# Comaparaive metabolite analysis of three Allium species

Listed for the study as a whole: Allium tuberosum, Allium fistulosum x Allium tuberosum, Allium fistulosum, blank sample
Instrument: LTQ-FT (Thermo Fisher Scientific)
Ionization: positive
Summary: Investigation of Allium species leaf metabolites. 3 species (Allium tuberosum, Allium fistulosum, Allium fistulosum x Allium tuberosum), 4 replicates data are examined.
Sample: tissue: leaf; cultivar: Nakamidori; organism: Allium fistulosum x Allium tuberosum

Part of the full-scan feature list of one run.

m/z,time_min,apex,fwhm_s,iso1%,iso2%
810.381,25.49,3.2e4,51,-,-
1105.383,25.52,7.8e4,11,53,15
1159.336,25.52,4.5e4,15,-,-
837.357,25.55,5.0e4,8,-,-
386.040,25.55,5.0e4,13,-,-
810.450,25.55,2.1e4,75,-,-
369.013,25.58,1.2e5,13,-,-
463.959,25.58,2.8e4,11,-,-
609.181,25.61,8.5e4,10,-,-
895.342,25.61,8.2e4,11,-,-
949.281,25.61,6.8e4,7,-,-
142.097,25.61,5.1e4,12,-,-
807.346,25.68,9.0e4,10,-,-
224.012,25.68,6.6e4,12,-,-
810.936,25.68,3.4e4,26,-,-
610.295,25.68,3.0e4,28,-,-
178.035,25.68,2.8e4,10,-,-
456.129,25.74,5.8e4,8,-,-
376.028,25.74,1.7e4,35,-,-
810.951,25.77,1.9e4,15,-,-
811.377,25.77,1.8e4,19,-,-
1105.384,25.81,8.5e4,19,79,-
442.280,25.84,6.5e4,10,-,-
1159.333,25.84,5.5e4,13,53,-
1106.454,25.84,2.6e4,8,-,-
1133.536,25.84,2.5e4,12,-,-
380.037,25.84,1.8e4,23,-,-
369.013,25.87,1.1e5,12,-,-
969.398,25.87,6.4e4,8,-,-
377.041,25.87,5.7e4,92,-,-
789.335,25.87,5.2e4,8,-,-
701.265,25.87,4.2e4,8,-,-
386.040,25.87,3.8e4,8,-,-
810.881,25.87,3.1e4,135,-,-
378.024,25.93,1.6e4,67,-,-
241.075,25.97,1.1e5,8,-,-
142.097,25.97,5.8e4,17,-,-
757.198,25.97,4.2e4,9,-,-
1103.704,25.97,2.1e4,49,-,-
441.212,26.00,4.3e4,7,-,-
563.140,26.00,3.4e4,14,-,-
466.265,26.00,2.1e4,8,-,-
376.046,26.00,2.0e4,44,-,-
554.169,26.03,6.2e4,7,-,-
476.249,26.03,5.5e4,9,-,-
486.270,26.03,5.3e4,9,-,-
461.238,26.03,4.3e4,7,-,-
235.177,26.03,1.9e4,41,-,-
609.291,26.06,9.1e4,168,-,-
236.184,26.06,5.6e4,31,-,-
436.218,26.09,5.6e4,8,-,-
419.191,26.09,5.5e4,8,-,-
223.064,26.09,3.3e4,28,-,-
401.181,26.09,2.1e4,6,-,-
309.998,26.09,2.0e4,21,-,-
923.357,26.11,6.5e4,10,-,-
489.190,26.11,5.2e4,8,-,-
584.143,26.14,4.2e4,8,-,-
1119.469,26.14,4.0e4,8,-,-
472.163,26.16,4.9e4,9,-,-
811.403,26.16,2.9e4,17,-,-
807.427,26.16,2.7e4,11,-,-
807.213,26.16,2.6e4,6,-,-
308.001,26.16,2.0e4,58,-,-
860.256,26.19,5.2e4,6,-,-
142.097,26.19,5.1e4,24,-,-
1214.090,26.19,3.3e4,8,94,-
378.029,26.19,2.0e4,20,-,-
807.383,26.22,8.3e4,13,62,46
306.999,26.22,1.6e4,10,-,-
810.903,26.24,6.9e4,21,-,-
142.098,26.24,4.5e4,11,-,-
382.029,26.24,2.3e4,59,-,-
541.281,26.30,3.8e4,15,-,-
610.295,26.33,2.7e4,29,-,-
378.025,26.35,1.8e4,26,-,-
811.378,26.35,1.6e4,10,-,-
463.131,26.38,1.7e4,24,-,-
540.947,26.41,4.8e4,37,-,-
810.843,26.41,1.7e4,57,-,-
508.091,26.43,9.0e4,10,-,-
430.171,26.43,6.5e4,8,-,-
380.037,26.43,1.7e4,52,-,-
637.205,26.46,9.3e4,8,50,-
395.134,26.46,3.2e4,10,-,-
376.032,26.46,2.4e4,206,-,-
451.656,26.46,2.0e4,19,-,-
1120.729,26.46,1.5e4,10,-,-
824.374,26.49,6.7e4,11,48,-
807.426,26.49,2.3e4,8,-,-
637.195,26.49,2.0e4,10,-,-
227.983,26.49,2.0e4,27,-,-
834.791,26.51,7.1e4,8,-,-
860.272,26.51,3.9e4,8,-,-
833.807,26.51,2.7e4,6,-,-
860.257,26.54,7.6e4,9,-,-
807.849,26.54,5.8e4,8,-,-
142.097,26.54,5.7e4,24,-,-
807.238,26.54,4.2e4,8,42,-
610.275,26.54,4.1e4,6,-,-
